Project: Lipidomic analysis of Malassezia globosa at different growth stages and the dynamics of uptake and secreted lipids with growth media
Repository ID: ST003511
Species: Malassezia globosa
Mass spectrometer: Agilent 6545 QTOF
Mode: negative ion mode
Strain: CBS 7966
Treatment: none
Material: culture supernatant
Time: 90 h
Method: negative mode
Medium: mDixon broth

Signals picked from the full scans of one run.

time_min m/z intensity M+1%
1.24 705.443 9.9e2 66
1.25 877.491 2.0e3 63
1.25 493.297 1.9e3 -
1.25 571.292 1.3e3 -
1.25 1328.282 1.3e3 -
1.25 297.154 1.2e3 -
1.25 1261.805 1.8e3 77
1.25 809.295 1.5e3 -
1.25 221.155 1.1e3 -
1.25 817.380 1.0e3 -
1.25 809.463 9.7e2 -
1.25 911.576 9.5e2 -
1.26 839.558 1.8e3 -
1.26 404.311 1.8e3 -
1.26 312.173 1.3e3 -
1.26 569.295 1.2e3 -
1.26 883.562 1.1e3 -
1.26 1253.825 1.1e3 64
1.26 548.208 1.0e3 -
1.26 823.555 2.0e3 -
1.26 522.288 1.9e3 -
1.26 495.297 1.7e3 -
1.26 475.269 1.4e3 -
1.26 404.384 1.2e3 -
1.26 527.285 1.1e3 -
1.26 813.553 1.0e3 -
1.26 543.295 1.0e3 -
1.26 735.478 9.6e2 -
1.26 407.939 9.6e2 -
1.27 337.206 1.7e3 -
1.27 547.297 1.3e3 -
1.27 236.105 1.1e3 -
1.27 493.282 1.1e3 -
1.27 275.170 1.0e3 -
1.27 313.239 2.7e3 -
1.27 521.293 2.6e3 -
1.27 450.292 2.4e3 -
1.27 139.007 2.3e3 -
1.27 537.290 2.2e3 49
1.27 898.608 2.1e3 73
